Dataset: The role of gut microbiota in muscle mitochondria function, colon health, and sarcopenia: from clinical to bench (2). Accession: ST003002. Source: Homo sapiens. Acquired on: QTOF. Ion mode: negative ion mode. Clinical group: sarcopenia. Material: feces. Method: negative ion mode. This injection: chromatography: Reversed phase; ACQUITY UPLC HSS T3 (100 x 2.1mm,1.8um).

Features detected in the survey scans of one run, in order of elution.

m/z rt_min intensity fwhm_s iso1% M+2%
323.235 9.92 5.2e2 4 - -
431.231 9.92 4.3e2 2 - -
458.250 9.92 8.9e2 4 - -
769.536 9.92 3.9e2 2 - -
138.891 9.92 3.6e2 8 - -
433.294 9.93 4.9e2 6 - -
455.276 9.94 4.4e2 3 - -
153.868 9.96 1.3e3 22 - -
155.865 9.97 8.9e2 23 - -
476.313 9.97 3.5e2 3 - -
174.967 9.97 2.6e2 6 - -
540.352 9.98 2.6e2 3 - -
980.012 9.99 3.0e2 17 - -
541.318 10.00 4.0e2 4 - -
225.186 10.02 3.0e2 2 - -
227.201 10.02 5.7e2 18 - -
265.147 10.03 5.8e2 8 - -
59.015 10.03 4.1e2 3 - -
465.302 10.04 4.0e2 16 - -
333.218 10.09 9.7e2 4 - -
379.245 10.09 5.8e2 3 - -
382.220 10.09 4.8e2 3 - -
335.217 10.09 3.1e2 2 - -
405.296 10.11 5.1e2 3 - -
201.906 10.11 4.7e2 35 - -
786.838 10.11 3.2e2 8 - -
213.186 10.11 1.3e3 3 - -
249.963 10.12 3.8e2 7 - -
535.308 10.15 4.1e2 6 - -
507.312 10.20 1.2e3 7 37 -
980.013 10.21 2.9e2 7 - -
297.152 10.23 3.3e2 7 - -
101.925 10.25 3.4e2 7 - -
114.989 10.26 2.7e2 4 - -
481.297 10.29 4.3e2 11 - -
249.963 10.29 3.2e2 22 - -
612.893 10.30 3.1e2 27 - -
465.302 10.31 3.2e2 4 - -
539.338 10.37 3.8e2 5 - -
413.290 10.39 1.0e3 3 - -
403.284 10.39 4.7e2 2 - -
297.243 10.39 4.6e2 4 - -
59.015 10.40 5.0e2 4 - -
361.294 10.41 6.9e2 3 - -
337.251 10.41 9.3e2 3 - -
174.967 10.42 3.5e2 8 - -
114.990 10.43 3.0e2 3 - -
481.297 10.46 2.9e2 6 - -
337.250 10.51 6.8e2 3 - -
227.201 10.52 7.0e2 3 - -
284.267 10.55 1.1e3 11 - -
371.152 10.56 4.4e2 3 - -
307.203 10.57 1.1e3 3 - -
225.221 10.57 4.9e2 3 - -
444.341 10.57 4.2e2 2 - -
309.201 10.57 3.5e2 2 - -
160.842 10.57 2.8e2 9 - -
334.222 10.58 9.9e2 4 - -
255.790 10.61 6.4e2 10 - -
227.201 10.62 1.4e3 3 - -
253.793 10.63 8.1e2 14 - -
786.839 10.63 2.9e2 5 - -
138.890 10.66 3.2e2 4 - -
156.944 10.68 3.5e2 12 - -
357.279 10.72 8.1e2 7 - -
599.365 10.74 6.4e2 17 - -
138.891 10.74 3.1e2 4 - -
154.944 10.75 4.2e2 4 - -
311.168 10.80 1.1e3 14 - -
469.912 10.81 2.8e2 2 - -
770.861 10.83 4.2e2 156 - -
161.881 10.88 2.7e2 6 - -
255.791 10.90 3.0e2 2 - -
253.793 10.92 4.1e2 10 - -
983.989 10.95 3.9e2 125 - -
241.216 10.95 9.4e2 4 - -
199.850 10.97 5.0e2 67 - -
481.297 10.99 8.9e2 8 - -
236.816 10.99 7.2e2 19 - -
235.820 10.99 5.9e2 8 - -
197.807 11.00 2.8e2 5 - -
114.989 11.04 3.4e2 26 - -
365.245 11.05 1.0e3 3 - -
162.913 11.05 6.0e2 28 - -
138.891 11.05 4.6e2 9 - -
101.925 11.05 3.9e2 4 - -
367.242 11.05 3.7e2 3 - -
375.183 11.05 1.2e3 5 - -
113.926 11.05 5.0e2 43 - -
159.919 11.05 4.8e2 29 - -
84.939 11.05 4.0e2 5 - -
786.839 11.08 2.7e2 2 - -
241.216 11.10 6.0e2 3 - -
258.864 11.12 4.9e2 50 - -
326.187 11.18 2.9e2 14 - -
253.793 11.22 3.5e2 5 - -
153.868 11.24 5.2e2 8 - -
155.865 11.24 3.9e2 4 - -
97.932 11.24 2.6e2 2 - -
325.183 11.27 1.3e3 21 - -
612.893 11.29 3.2e2 24 - -
199.850 11.31 3.1e2 10 - -
786.838 11.31 2.6e2 12 - -
466.306 11.32 2.5e2 4 - -
339.199 11.36 4.7e2 21 - -
249.963 11.37 4.2e2 38 - -
114.989 11.37 3.3e2 8 - -
268.953 11.38 8.9e2 172 - -
158.908 11.38 4.4e2 4 - -
190.944 11.39 3.6e2 11 - -
529.866 11.44 5.8e2 137 - -
146.966 11.44 4.0e2 29 - -
216.853 11.47 5.8e2 5 - -
160.938 11.47 3.4e2 3 - -
79.958 11.50 3.8e2 10 - -
60.988 11.51 5.9e2 182 - -
137.892 11.54 1.1e3 11 - -
650.865 11.54 5.5e2 168 - -
160.938 11.54 4.3e2 6 - -
393.892 11.54 1.3e3 169 - -
355.157 11.56 7.1e2 3 - -
612.893 11.56 3.9e2 46 - -
138.890 11.56 3.8e2 9 - -
84.938 11.57 3.2e2 8 - -
174.967 11.63 4.0e2 5 - -
499.915 11.65 5.9e2 143 - -
97.931 11.70 3.1e2 9 - -
381.172 11.71 4.6e2 3 - -
138.890 11.71 3.4e2 4 - -
514.891 11.72 1.0e3 183 - -
628.870 11.73 2.6e2 5 - -
162.914 11.74 3.4e2 8 - -
160.938 11.75 3.9e2 8 - -
469.911 11.76 3.6e2 11 - -
786.838 11.76 3.3e2 20 - -
190.944 11.76 3.1e2 4 - -
284.931 11.83 7.0e2 57 - -
79.958 11.84 3.6e2 12 - -
110.984 11.88 1.0e3 161 - -
520.908 11.89 9.7e2 165 - -
983.989 11.91 2.7e2 10 - -
656.882 11.93 2.4e2 3 - -
500.912 11.93 5.2e2 85 - -
174.967 11.93 3.7e2 20 - -
364.937 11.94 8.0e2 136 - -
339.199 11.94 2.4e2 4 - -
1036.991 11.95 6.5e2 208 - -
190.944 11.97 2.9e2 3 - -
269.248 11.98 9.4e2 6 - -
226.977 11.98 8.0e2 61 - -
299.906 11.99 2.6e2 3 - -
634.888 12.01 6.0e2 157 - -
204.970 12.02 5.9e2 137 - -
469.911 12.03 2.9e2 7 - -
249.963 12.06 4.4e2 31 - -
103.977 12.07 1.1e3 3 - -
97.931 12.07 5.7e2 2 - -
197.963 12.08 9.3e2 3 - -
201.906 12.08 8.0e2 2 - -
119.947 12.08 6.8e2 2 - -
156.944 12.08 6.2e2 4 - -
84.938 12.08 4.9e2 3 - -
118.969 12.08 5.3e2 2 - -
307.263 12.08 5.0e2 7 - -
101.002 12.09 1.3e3 4 - -
138.019 12.09 5.2e2 2 - -
276.991 12.09 4.1e2 2 - -
363.250 12.10 1.2e3 3 - -
493.292 12.10 8.7e2 4 - -
351.251 12.10 7.5e2 2 - -
467.277 12.10 7.4e2 4 - -
181.072 12.10 4.6e2 3 - -
337.235 12.10 4.6e2 2 - -
509.286 12.10 4.2e2 3 - -
269.248 12.11 1.1e3 5 - -
255.232 12.12 7.0e2 6 - -
381.008 12.13 1.3e3 2 - -
365.030 12.13 1.1e3 2 - -
465.302 12.13 1.0e3 7 - -
201.957 12.13 7.3e2 2 - -
157.035 12.14 1.4e3 2 - -
346.011 12.14 9.9e2 2 - -
599.005 12.14 9.0e2 3 - -
397.007 12.14 7.0e2 2 - -
538.995 12.14 6.0e2 6 - -
254.997 12.14 5.4e2 2 - -
202.987 12.14 4.1e2 3 - -
696.982 12.14 4.0e2 5 - -
674.990 12.15 1.3e3 2 38 -
756.993 12.15 8.0e2 2 - -
334.974 12.15 7.5e2 7 - -
536.971 12.16 1.2e3 3 - -
694.960 12.16 5.5e2 2 - -
352.940 12.16 4.8e2 7 - -
832.979 12.16 4.8e2 2 - -
930.956 12.16 4.5e2 2 - -
412.985 12.16 4.4e2 4 - -
618.974 12.16 3.9e2 5 - -
772.971 12.17 1.2e3 3 - -
848.956 12.17 1.1e3 2 - -
708.941 12.17 1.0e3 3 - -
156.982 12.17 1.0e3 6 - -
632.955 12.17 8.6e2 4 - -
710.937 12.17 5.3e2 3 - -
554.945 12.17 5.2e2 5 - -
866.929 12.17 4.6e2 2 - -
634.953 12.17 4.5e2 3 - -
129.024 12.17 4.1e2 7 - -
650.934 12.17 4.1e2 2 - -
768.861 12.17 3.9e2 173 - -
982.901 12.17 3.7e2 2 - -
472.968 12.17 2.9e2 3 - -
414.929 12.18 8.5e2 4 - -
790.944 12.18 7.1e2 4 - -
174.992 12.18 7.1e2 8 - -
568.926 12.18 6.0e2 3 - -
350.947 12.18 5.2e2 12 - -
428.963 12.18 4.5e2 6 - -
476.962 12.18 4.0e2 5 - -
792.942 12.18 3.9e2 2 - -
177.957 12.18 3.8e2 4 - -
389.967 12.18 2.9e2 3 - -
377.966 12.18 8.5e2 9 - -
131.973 12.18 6.0e2 8 - -
396.958 12.18 4.3e2 3 - -
570.921 12.18 3.6e2 3 - -
210.930 12.19 1.3e3 9 - -
474.966 12.19 9.0e2 6 - -
368.922 12.19 8.9e2 6 - -
175.962 12.19 8.4e2 5 - -
238.969 12.19 6.3e2 6 - -
388.888 12.19 5.1e2 6 - -
190.983 12.19 3.7e2 5 - -
214.924 12.19 2.8e2 2 - -
270.974 12.20 1.0e3 11 - -
263.035 12.20 3.1e2 5 - -
237.950 12.21 1.1e3 8 - -
212.927 12.21 9.6e2 9 - -
370.919 12.21 6.2e2 5 - -
381.958 12.21 5.2e2 8 - -
415.907 12.21 5.0e2 7 - -
231.978 12.21 4.9e2 7 - -
237.973 12.21 4.6e2 6 - -
316.977 12.21 4.3e2 7 - -
221.025 12.21 3.7e2 5 - -
204.000 12.22 9.2e2 10 - -
379.961 12.22 8.4e2 9 - -
413.912 12.22 5.0e2 6 - -
386.891 12.22 4.9e2 6 - -
361.988 12.23 7.4e2 9 - -
103.977 12.23 5.8e2 6 - -
510.907 12.23 3.4e2 4 - -
176.986 12.24 6.8e2 11 - -
197.962 12.25 3.8e2 4 - -
239.946 12.25 3.8e2 7 - -
143.991 12.25 3.1e2 3 - -
119.037 12.25 2.8e2 4 - -
372.885 12.26 4.9e2 9 - -
499.915 12.26 2.3e2 3 - -
352.917 12.27 1.3e3 8 - -
178.951 12.27 5.3e2 7 - -
107.929 12.27 2.7e2 6 - -
61.989 12.27 1.0e3 8 - -
212.902 12.27 7.4e2 8 - -
213.906 12.27 5.5e2 6 - -
370.890 12.27 4.9e2 7 - -
254.949 12.28 1.1e3 9 - -
186.886 12.28 5.7e2 8 - -
129.871 12.28 5.7e2 5 - -
434.919 12.28 3.8e2 5 - -
101.002 12.28 3.6e2 8 - -
240.924 12.29 9.0e2 5 - -
150.938 12.29 5.7e2 7 - -
148.968 12.29 5.5e2 23 - -
188.883 12.29 5.2e2 6 - -
206.975 12.29 4.8e2 4 - -
127.874 12.29 4.7e2 8 - -
190.978 12.29 4.2e2 5 - -
242.919 12.29 3.9e2 4 - -
159.940 12.29 3.4e2 4 - -
276.931 12.30 6.5e2 8 - -
215.901 12.30 4.2e2 5 - -
146.966 12.31 1.4e3 5 - -
167.904 12.31 2.6e2 3 - -
194.956 12.32 9.0e2 11 - -
214.896 12.32 5.8e2 9 - -
274.917 12.32 4.9e2 9 - -
218.876 12.32 5.2e2 3 - -
170.834 12.32 5.2e2 4 - -
172.831 12.32 4.2e2 5 - -
168.834 12.32 3.7e2 5 - -
141.937 12.32 3.2e2 4 - -
189.861 12.33 9.3e2 4 - -
191.858 12.33 9.2e2 4 - -
216.880 12.33 8.3e2 3 - -
172.882 12.33 6.2e2 10 - -
147.861 12.33 5.2e2 2 - -
145.865 12.34 1.4e3 3 - -
177.912 12.34 6.1e2 4 - -
245.895 12.34 3.4e2 3 - -
168.913 12.36 9.5e2 9 - -
170.910 12.36 6.9e2 7 - -
188.857 12.36 6.4e2 7 - -
223.848 12.36 4.8e2 5 - -
166.835 12.37 1.0e3 5 - -
92.929 12.37 6.4e2 4 - -
94.981 12.37 5.1e2 6 - -
182.930 12.37 4.3e2 10 - -
154.907 12.37 3.1e2 3 - -
184.927 12.37 3.0e2 2 - -
171.889 12.37 9.4e2 4 - -
955.968 12.37 8.2e2 6 - -
146.866 12.37 6.7e2 2 - -
144.870 12.37 5.1e2 3 - -
94.925 12.37 3.4e2 3 - -
250.873 12.37 2.7e2 4 - -
193.816 12.38 1.1e3 20 - -
190.852 12.38 8.7e2 7 - -
198.808 12.38 7.1e2 5 - -
173.886 12.38 5.5e2 3 - -
253.845 12.38 4.6e2 9 - -
196.811 12.38 4.1e2 23 - -
157.863 12.38 4.0e2 6 - -
163.839 12.38 3.9e2 4 - -
212.909 12.38 3.5e2 2 - -
208.825 12.38 3.3e2 4 - -
154.869 12.38 3.3e2 5 - -
83.931 12.38 2.9e2 4 - -
97.931 12.39 7.6e2 13 - -
216.854 12.39 7.2e2 9 - -
217.869 12.39 5.1e2 5 - -
161.843 12.39 3.8e2 2 - -
279.767 12.39 2.7e2 4 - -
243.790 12.40 5.6e2 13 - -
161.914 12.40 3.8e2 5 - -
268.953 12.40 3.1e2 10 - -
216.908 12.40 2.7e2 8 - -
198.907 12.41 1.1e3 17 - -
135.896 12.41 5.7e2 10 - -
202.941 12.41 3.3e2 8 - -
257.924 12.41 3.2e2 4 - -
199.902 12.41 3.2e2 3 - -
222.952 12.42 1.3e3 15 - -
245.895 12.42 1.2e3 4 - -
241.793 12.42 8.6e2 11 - -
216.881 12.42 5.5e2 4 - -
115.921 12.42 5.5e2 12 - -
201.905 12.42 3.9e2 7 - -
280.867 12.42 3.9e2 4 - -
150.939 12.43 3.7e2 4 - -
203.833 12.43 2.7e2 5 - -
232.873 12.44 3.5e2 13 - -
206.974 12.44 3.5e2 2 - -
141.937 12.44 3.0e2 4 - -
178.951 12.44 3.0e2 5 - -
981.014 12.44 2.9e2 13 - -
201.834 12.45 4.2e2 10 - -
134.868 12.45 3.8e2 14 - -
146.966 12.46 1.2e3 15 - -
259.816 12.46 8.2e2 10 - -
177.913 12.46 5.7e2 9 - -
277.769 12.46 3.0e2 5 - -
173.013 12.47 3.1e2 4 - -
218.873 12.47 5.0e2 7 - -
223.844 12.47 5.0e2 5 - -
281.248 12.47 3.5e2 11 - -
141.017 12.48 4.9e2 13 - -
217.867 12.48 4.4e2 4 - -
255.232 12.48 2.5e2 4 - -
157.863 12.52 2.5e2 5 - -
195.933 12.52 1.3e3 18 - -
255.860 12.52 3.1e2 7 - -
280.867 12.52 3.0e2 5 - -
197.930 12.54 4.5e2 18 - -
217.861 12.54 3.3e2 3 - -
149.918 12.54 2.9e2 4 - -
119.947 12.56 5.3e2 22 - -
181.839 12.56 3.3e2 4 - -
201.889 12.56 3.2e2 3 - -
223.848 12.57 8.3e2 10 - -
177.845 12.57 8.1e2 11 - -
200.905 12.57 4.5e2 16 - -
201.905 12.57 3.4e2 5 - -
179.841 12.58 7.4e2 12 - -
184.884 12.58 3.3e2 7 - -
185.875 12.58 3.1e2 3 - -
983.991 12.59 3.2e2 24 - -
297.732 12.60 2.7e2 8 - -
125.874 12.62 9.5e2 11 - -
127.871 12.62 6.7e2 11 - -
122.894 12.62 4.9e2 13 - -
181.839 12.62 3.1e2 3 - -
268.953 12.62 2.8e2 4 - -
172.881 12.64 5.0e2 9 - -
257.924 12.65 4.9e2 24 - -
181.935 12.65 3.3e2 2 - -
82.954 12.66 5.9e2 27 - -
374.805 12.68 7.0e2 18 - -
196.885 12.69 6.7e2 8 - -
178.963 12.70 7.0e2 9 - -
